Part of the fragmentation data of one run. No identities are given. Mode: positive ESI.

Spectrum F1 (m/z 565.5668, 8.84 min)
strong (>30%): 565.5678 310.3100 282.2771
medium (5-30%): 327.3360 311.3092 309.3232 299.3062 283.2804 281.2916
weak (<5%): 563.3712

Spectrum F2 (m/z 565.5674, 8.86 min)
strong (>30%): 565.5670 310.3097 282.2780
medium (5-30%): 327.3324 311.3124 309.3236 299.3045 283.2796 281.2935
weak (<5%): 117.0868

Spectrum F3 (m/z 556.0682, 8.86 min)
strong (>30%): 553.4141 117.0890
medium (5-30%): 554.4436 255.1508 233.1729 227.2040 176.1299 121.1052 109.1027 81.0681

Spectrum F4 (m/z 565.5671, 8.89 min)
strong (>30%): 565.5670 310.3100 282.2775
medium (5-30%): 327.3354 311.3153 309.3239 299.3034 283.2827 281.2944
weak (<5%): 81.0304

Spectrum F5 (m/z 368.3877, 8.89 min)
strong (>30%): 368.3887
medium (5-30%): 343.2997 336.0753 284.2835 256.2587 243.2095 229.2001 173.1728 147.1133 81.0714

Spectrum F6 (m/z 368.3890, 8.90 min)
strong (>30%): 368.3906
medium (5-30%): 366.3704 358.9704 355.0693 332.3261 252.1663 153.1231 145.1039 144.1313 81.0693

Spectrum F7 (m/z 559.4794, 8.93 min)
strong (>30%): 557.4448 282.2794 279.2298 233.1712 215.1432 186.1230 124.0863 117.0908 87.0420 81.0309

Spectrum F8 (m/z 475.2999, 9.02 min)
strong (>30%): 98.9835
medium (5-30%): 473.2953 473.2727 435.3557 307.1071 268.1683 267.1701 251.0479 245.1454 239.1700

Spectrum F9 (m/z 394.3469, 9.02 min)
strong (>30%): 394.3463
medium (5-30%): 332.3089 322.2496 301.1473 226.1668 197.0942 191.1749 184.0668 134.0878 97.0968

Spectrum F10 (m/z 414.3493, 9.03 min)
strong (>30%): 414.3438 152.0815 151.0730
medium (5-30%): 412.3822 239.2403 202.1361 193.1919 177.0867 175.0739 150.0679

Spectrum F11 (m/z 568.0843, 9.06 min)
strong (>30%): 566.5701 565.5672 310.3092 282.2780
medium (5-30%): 327.3348 311.3130 309.3236 281.2942 175.1330 117.0903

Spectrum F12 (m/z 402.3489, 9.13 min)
strong (>30%): 402.3505 177.0892 137.0584
medium (5-30%): 400.3633 373.3103 161.0641 150.0650 121.1025 120.1570 116.0649

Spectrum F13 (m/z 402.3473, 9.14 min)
strong (>30%): 402.3483
medium (5-30%): 177.0895 138.0654 137.0570 121.0619
weak (<5%): 191.1053 178.0923 150.0677 149.0516 136.0499

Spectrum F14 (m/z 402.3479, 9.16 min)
strong (>30%): 402.3489
medium (5-30%): 177.0890 138.0651 137.0587
weak (<5%): 192.1124 191.1057 163.0726 150.0649 149.0915 136.0498

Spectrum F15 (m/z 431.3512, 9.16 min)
strong (>30%): 431.3535 429.3710 165.0895 98.9827
medium (5-30%): 429.2961 205.1187 203.1056 191.1062 167.0683 151.0760

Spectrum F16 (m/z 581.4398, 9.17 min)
strong (>30%): 581.4380
weak (<5%): 579.5479 578.4993 561.4791 367.3611 311.3081 299.2574 283.2878 279.2360 227.1996

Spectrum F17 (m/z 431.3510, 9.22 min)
strong (>30%): 431.3522 429.3707 167.0686 165.0881 98.9816
medium (5-30%): 429.2784 403.3575 203.1081 179.0680 151.0749

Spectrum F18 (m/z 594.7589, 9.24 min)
strong (>30%): 310.3126 291.2169 215.1447 186.1239 175.1315 117.0897
medium (5-30%): 262.1972 233.1768 99.0768 81.0292

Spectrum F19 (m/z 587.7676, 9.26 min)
strong (>30%): 309.2799 233.1722 175.1336 117.0890
medium (5-30%): 584.4510 567.4886 558.0262 549.4973 348.2551 234.1810

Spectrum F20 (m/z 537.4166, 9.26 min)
strong (>30%): 537.4114 282.2777
medium (5-30%): 299.3047 283.2753 281.2907 215.1367
weak (<5%): 535.2050 511.3925 263.2573 250.8487

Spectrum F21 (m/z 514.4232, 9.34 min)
strong (>30%): 514.4253
medium (5-30%): 496.4101 468.4243 256.2575 227.1973 166.0834 128.0724
weak (<5%): 283.2667 237.2357 117.0938

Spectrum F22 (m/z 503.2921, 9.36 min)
strong (>30%): 501.7803 501.3347
medium (5-30%): 501.2684 458.2494 457.2860 399.2324 303.2360 153.1665 132.0874 97.0964

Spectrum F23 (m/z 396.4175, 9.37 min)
strong (>30%): 396.4197
medium (5-30%): 256.2657 215.2280 177.1624 161.1019 109.0631 97.0654 95.0891
weak (<5%): 191.1698 111.0757

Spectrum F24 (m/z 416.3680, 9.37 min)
strong (>30%): 416.3646 151.0745
medium (5-30%): 414.3732 414.3145 229.1969 191.1050 189.0891 152.0779 133.1014 119.0842

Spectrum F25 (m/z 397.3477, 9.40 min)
strong (>30%): 397.3472
medium (5-30%): 395.3617 256.2577 231.2027 183.1342 144.1384 142.0740 115.0520 85.0633 83.0862

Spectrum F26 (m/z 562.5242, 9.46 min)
strong (>30%): 559.3801 544.5052 310.3072 282.2786 265.2724 264.2648
medium (5-30%): 560.3804 300.3144 299.3025 262.2511

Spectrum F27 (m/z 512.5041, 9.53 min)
strong (>30%): 512.5036 510.4102 510.3622 509.4082 494.4949 470.3240 228.2349 177.1128 157.1192
medium (5-30%): 133.0862

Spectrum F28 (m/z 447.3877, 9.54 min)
strong (>30%): 445.2416
medium (5-30%): 445.3337 430.3781 399.2383 307.2918 203.1052 191.1114 181.0976 165.0907 125.1304

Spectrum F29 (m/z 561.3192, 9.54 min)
strong (>30%): 561.3275 559.3861 282.2796
medium (5-30%): 544.5154 457.2779 310.3122 283.2626 264.2626 162.0742 124.0867

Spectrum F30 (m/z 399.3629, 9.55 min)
strong (>30%): 399.3618
medium (5-30%): 382.3521 316.2175 255.2141 191.1392 162.1367 159.1161 125.1319 109.0664 97.0646

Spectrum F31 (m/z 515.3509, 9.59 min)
strong (>30%): 515.3574
medium (5-30%): 513.5152 513.4605 513.4077 512.5145 473.3876 312.3053 133.0833 125.0165 122.0693

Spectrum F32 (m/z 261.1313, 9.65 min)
strong (>30%): 261.1322
medium (5-30%): 243.0894 217.1547 139.1119

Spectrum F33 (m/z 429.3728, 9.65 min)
strong (>30%): 429.3724 165.0898
medium (5-30%): 427.3002 205.1192 191.1022 177.0889 166.0934 164.0802 163.1114 149.0948

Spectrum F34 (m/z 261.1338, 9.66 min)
strong (>30%): 202.1037 90.9776

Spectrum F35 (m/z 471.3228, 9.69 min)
strong (>30%): 469.4374 469.3077 468.5629 468.3450 424.3423 418.4153 404.7625 353.1532 300.2013 147.1194

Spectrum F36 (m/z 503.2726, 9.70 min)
strong (>30%): 501.3894 501.3409 500.4008 459.2745 457.2774 457.1400 437.1986 342.3014 279.1646 161.1318

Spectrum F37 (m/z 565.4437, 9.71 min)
strong (>30%): 565.4432
medium (5-30%): 563.4292 562.3218 546.5176 310.3070 284.2952 282.2789 281.2936
weak (<5%): 283.2751 179.1772

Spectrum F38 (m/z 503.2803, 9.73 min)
strong (>30%): 503.2858
medium (5-30%): 501.3806 501.3389 501.3036 500.4380 457.2834 233.1780 168.0813 116.1067
weak (<5%): 457.2052

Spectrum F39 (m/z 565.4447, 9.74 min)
strong (>30%): 565.4442
medium (5-30%): 563.3287 562.3210 310.3082 282.2782
weak (<5%): 563.3798 546.5310 283.2786 132.1018 132.0800

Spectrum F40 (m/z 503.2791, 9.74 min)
strong (>30%): 503.2808
medium (5-30%): 501.3448 500.4417 478.3222 457.2780 456.4246 250.1820 223.1647 125.1317 90.0477

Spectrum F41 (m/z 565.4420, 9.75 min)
strong (>30%): 565.4440
medium (5-30%): 563.3453 562.3245 310.3071 282.2787
weak (<5%): 546.5239 327.3281 311.2880 299.2948 283.2818

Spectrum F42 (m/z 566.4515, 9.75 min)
strong (>30%): 566.4468 310.3134
medium (5-30%): 563.3442 327.3291 312.2997 309.3246 284.2928 284.2712 282.2786 265.1585

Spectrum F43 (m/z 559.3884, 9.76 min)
strong (>30%): 538.5223 124.0860
medium (5-30%): 470.2911 457.2758 311.3048 227.2004 165.1641 98.9816 88.0518 87.0417

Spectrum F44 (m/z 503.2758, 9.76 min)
strong (>30%): 501.4090 501.3448 501.2702 500.4502 458.2750 457.2838 309.7137 242.1006 171.0626 135.1128

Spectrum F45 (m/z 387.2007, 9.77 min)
strong (>30%): 385.2986 385.2477 385.2242 350.9851 341.1788 339.3503 305.1609 138.0433 120.9520
medium (5-30%): 237.1438

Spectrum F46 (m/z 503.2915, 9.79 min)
strong (>30%): 501.4498 501.3353 457.2758 438.2086 399.2348 313.2694 133.1007
medium (5-30%): 500.0955 234.1412 122.0106

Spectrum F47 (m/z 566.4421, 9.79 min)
strong (>30%): 566.4462 310.3034
medium (5-30%): 564.5137 564.3784 299.3029 298.2758 282.2798 167.1816 151.1132 87.0392

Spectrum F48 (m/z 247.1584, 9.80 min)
strong (>30%): 124.0849
medium (5-30%): 247.1552 207.1387 165.1094 148.0864 124.0567
weak (<5%): 189.1083 125.0934

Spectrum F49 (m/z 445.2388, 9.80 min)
strong (>30%): 445.2413
medium (5-30%): 443.3689 443.3284 427.3586 400.2405 341.2881 203.1384 185.1330 149.0938 97.1016

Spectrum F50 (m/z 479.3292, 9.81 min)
strong (>30%): 479.3238 98.9837
medium (5-30%): 477.4637 458.3888 436.3531 435.3357 434.1185 267.1415 176.1427 170.1664

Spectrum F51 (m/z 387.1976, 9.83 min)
strong (>30%): 387.2003
medium (5-30%): 385.2881 385.2597 341.2187 341.1755 283.1471 149.1298 93.0738
weak (<5%): 341.0172

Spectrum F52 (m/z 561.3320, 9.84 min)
strong (>30%): 561.3248 559.3809
medium (5-30%): 548.2782 515.3148 469.3111 282.2757 281.2965 221.2143 185.0740 153.1250

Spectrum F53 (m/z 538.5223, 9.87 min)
strong (>30%): 521.5127 520.5071 264.2691
medium (5-30%): 536.5795 522.5231 520.4448 299.3021 282.2759 265.2734 236.2356

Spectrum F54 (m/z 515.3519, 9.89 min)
strong (>30%): 515.3543
medium (5-30%): 513.5128 513.3612 512.3647 512.2917 450.8116 283.2667 256.2609 236.2323 121.0675

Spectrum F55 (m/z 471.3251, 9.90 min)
strong (>30%): 471.3266
medium (5-30%): 469.1978 430.4064 409.4208 341.1701 293.1251 219.1403 161.1351 111.1173 81.0687

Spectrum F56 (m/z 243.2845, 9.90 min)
strong (>30%): 243.2862 85.0997
medium (5-30%): 174.0993

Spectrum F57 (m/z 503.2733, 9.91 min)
strong (>30%): 501.3791 501.3398 501.3076 500.2743 478.0901 457.2802 399.2439 261.1260 241.1004 133.0212

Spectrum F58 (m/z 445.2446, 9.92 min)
strong (>30%): 445.2397 443.3310
medium (5-30%): 443.2160 442.4375 399.2205 387.2003 341.1981 241.2162 204.0972 134.0919

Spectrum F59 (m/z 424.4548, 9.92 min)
strong (>30%): 422.3810 421.4225 421.1980 405.3194 301.2805 277.2227 189.1597 165.0872 90.0607 89.0603

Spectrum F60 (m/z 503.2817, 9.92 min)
strong (>30%): 503.2832
medium (5-30%): 501.3713 501.3366 500.3748 459.2983 458.2727 399.2453 311.2921 104.9949
weak (<5%): 500.2346

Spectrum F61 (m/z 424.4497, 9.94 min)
strong (>30%): 424.4518
medium (5-30%): 422.3713 266.1918 229.1805 223.1112 200.2016 197.0622 172.1679 133.0852 111.1141

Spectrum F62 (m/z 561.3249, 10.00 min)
strong (>30%): 561.3226 559.3783
medium (5-30%): 559.5131 559.3043 516.3228 515.3068 282.2760 264.2657 202.1116 124.0844

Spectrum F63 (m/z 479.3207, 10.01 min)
strong (>30%): 479.3227 98.9838
medium (5-30%): 477.4127 476.3012 464.3801 419.2245 365.2403 326.8773 100.9955 91.0507

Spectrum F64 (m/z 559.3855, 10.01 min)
strong (>30%): 557.4684 556.4960 556.3699 519.2914 497.3059 470.3197 434.9147 407.1371 127.0843 87.0440

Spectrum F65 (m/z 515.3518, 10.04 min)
strong (>30%): 515.3563
weak (<5%): 512.4972 508.8233 313.1139 283.2479 268.1809 249.1032 239.2502 159.1160 147.1127

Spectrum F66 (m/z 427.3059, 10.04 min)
strong (>30%): 427.3029
medium (5-30%): 425.4459 399.3540 380.9386 349.1030 341.2686 219.1361 200.2050 131.0813 123.1152

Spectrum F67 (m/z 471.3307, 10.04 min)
strong (>30%): 471.3319
medium (5-30%): 469.3219 469.2347 165.0644
weak (<5%): 469.1941 468.9956 468.4801 410.3275 382.3500 89.0575

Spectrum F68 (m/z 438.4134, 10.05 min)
strong (>30%): 438.4088 436.3893 98.9823
medium (5-30%): 383.1670 309.2299 308.2444 283.1837 211.1003 162.1302 151.1241

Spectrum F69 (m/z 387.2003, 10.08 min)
strong (>30%): 387.1990
medium (5-30%): 385.2540 342.2151 341.1950 339.3570 245.2273 117.0885

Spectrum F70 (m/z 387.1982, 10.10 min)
strong (>30%): 387.1979
medium (5-30%): 385.2939 385.2567 385.1684 341.1940 217.9224 179.0047 123.1172
weak (<5%): 224.0871

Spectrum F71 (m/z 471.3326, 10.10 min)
strong (>30%): 471.3256
medium (5-30%): 469.1681 468.3654 468.3041 442.4048 427.2635 231.1003 203.2111
weak (<5%): 468.4630 300.9894

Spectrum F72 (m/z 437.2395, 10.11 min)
strong (>30%): 98.9828
medium (5-30%): 116.9932 85.1006
weak (<5%): 322.1468 287.0428 282.2246 226.0702 190.1656 127.1503 99.1171

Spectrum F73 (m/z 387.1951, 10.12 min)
strong (>30%): 387.1952 341.1862
medium (5-30%): 385.2845 385.2454 342.1899 340.7356 287.1402
weak (<5%): 339.3390 162.9931 105.9825

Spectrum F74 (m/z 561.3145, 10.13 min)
strong (>30%): 559.3798
medium (5-30%): 559.5165 559.2552 558.4615 516.3300 469.3288 393.1964 310.3141 285.1580 128.0700

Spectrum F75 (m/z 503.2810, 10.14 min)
strong (>30%): 503.2834
medium (5-30%): 501.4408 501.3618 501.3282 471.0518 464.4378 457.2782
weak (<5%): 403.4278 198.0856 116.0679

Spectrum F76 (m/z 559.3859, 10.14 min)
strong (>30%): 557.4320 557.3820 557.3092 556.3491 515.3131 457.2543 375.0928 368.6866 222.9661 175.1328

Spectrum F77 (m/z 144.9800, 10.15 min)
strong (>30%): 144.9806 131.9587 121.9645

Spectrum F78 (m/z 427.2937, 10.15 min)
strong (>30%): 425.4486 425.2973 424.4783 365.1876 174.1066 173.1322 165.0829 163.1131 149.0948

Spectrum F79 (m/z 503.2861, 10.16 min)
strong (>30%): 503.2830
medium (5-30%): 501.3638 460.0474 457.2820 314.0137
weak (<5%): 501.4167 462.9633 415.1551 399.2159 121.1006

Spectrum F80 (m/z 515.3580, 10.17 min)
strong (>30%): 515.3511
medium (5-30%): 513.5119 513.3979 513.3431 512.5044 512.3706 494.8087 450.4127 204.9333 147.0406

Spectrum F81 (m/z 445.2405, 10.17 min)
strong (>30%): 445.2374
medium (5-30%): 443.3330 443.2903 442.3159 400.2458 399.2394 291.2612 226.1120 165.0938
weak (<5%): 161.1226

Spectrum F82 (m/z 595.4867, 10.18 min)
strong (>30%): 595.4913
medium (5-30%): 592.3485 501.3180 500.4457 435.3581 215.7470 145.0805 109.1006 87.0835 87.0424

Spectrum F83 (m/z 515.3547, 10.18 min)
strong (>30%): 515.3536
medium (5-30%): 513.3771 513.3371 512.4988 334.2569 284.3003 208.1005 180.1105 161.1300 147.9935

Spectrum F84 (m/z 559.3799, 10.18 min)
strong (>30%): 559.3835
medium (5-30%): 557.3640 210.1259
weak (<5%): 557.5471 556.8177 556.3610 516.3278 515.3093 283.2819 183.0637

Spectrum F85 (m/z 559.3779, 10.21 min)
strong (>30%): 559.3820
medium (5-30%): 557.4148 557.3741 556.5319 556.4761 556.3579 547.8931 515.3210 457.2802 87.0434

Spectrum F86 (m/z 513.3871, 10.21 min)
strong (>30%): 513.3840 511.4099 469.2978 119.0076
medium (5-30%): 485.3105 395.9318 281.2406 256.2678 207.1820 97.0542

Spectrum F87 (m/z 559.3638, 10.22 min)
strong (>30%): 557.4842 557.3691 556.3676 516.3083 515.3187 513.4218 457.2736 374.3486 201.1677 87.0414

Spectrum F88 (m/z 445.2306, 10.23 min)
strong (>30%): 443.3416 443.2882 399.2176
medium (5-30%): 400.2368 387.2120 199.1502

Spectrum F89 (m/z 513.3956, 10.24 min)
strong (>30%): 511.4068 511.2563 511.1120 469.3156 423.4268 411.2747 269.0486 256.2654 245.1081 128.0663

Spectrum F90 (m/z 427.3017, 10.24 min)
strong (>30%): 427.3027
medium (5-30%): 424.3729 383.2635 234.1591 221.1125 207.0363 205.1207 175.1092 158.1164 145.0527

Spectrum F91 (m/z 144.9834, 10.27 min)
strong (>30%): 144.9802 121.9653
medium (5-30%): 131.9592
weak (<5%): 131.9371 103.9532

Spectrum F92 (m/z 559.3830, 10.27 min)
strong (>30%): 559.3830
medium (5-30%): 557.4167 557.3607 556.3732 515.3076 515.0165 332.8370 268.2988 220.9638 87.0447

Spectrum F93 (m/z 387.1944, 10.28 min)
strong (>30%): 387.2000 385.2549
medium (5-30%): 385.2127 341.1911 341.0675 339.2096 256.1354 90.9785 89.0570
weak (<5%): 339.3416

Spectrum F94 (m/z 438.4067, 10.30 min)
strong (>30%): 438.4087 436.3935 98.9833
medium (5-30%): 435.3226 338.2834 223.1479 177.1688 172.1180 149.1109 116.9920

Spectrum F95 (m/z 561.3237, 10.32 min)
strong (>30%): 561.3217 559.3788
medium (5-30%): 559.5146 559.3073 532.7485 515.3267 282.2773 263.2433
weak (<5%): 330.2294 171.1388

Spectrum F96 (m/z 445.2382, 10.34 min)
strong (>30%): 445.2392 443.3344 443.2996
medium (5-30%): 400.2199 357.1885 341.1898 283.1470 270.3404 203.1478 87.0441

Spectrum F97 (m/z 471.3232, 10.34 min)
strong (>30%): 469.3894 469.3094 469.2358 469.2055 468.4423 428.9708 427.2410 397.1837 325.0968 80.9511

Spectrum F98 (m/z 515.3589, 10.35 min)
strong (>30%): 515.3529
medium (5-30%): 513.4366 469.3164 446.9775 386.3808 283.2545 221.1554
weak (<5%): 513.3824 513.3289 80.9457

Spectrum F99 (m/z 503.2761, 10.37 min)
strong (>30%): 501.4537 501.3313 459.3046 458.2790 457.2674 437.2279 387.1655
medium (5-30%): 437.1724 436.9559 220.2132

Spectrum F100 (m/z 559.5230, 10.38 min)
strong (>30%): 559.5174
medium (5-30%): 457.2838
weak (<5%): 557.3983 556.3818 515.3171 513.4000 400.6944 304.7661 279.9168 263.2060

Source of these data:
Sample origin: Homo sapiens
MS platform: maXis impact HD
Sample: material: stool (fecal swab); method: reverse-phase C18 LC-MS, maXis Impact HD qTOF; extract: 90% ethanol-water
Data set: American Gut Phase 1 - Metabolomics
Tags: human, stool, fecal, metabolome
Repository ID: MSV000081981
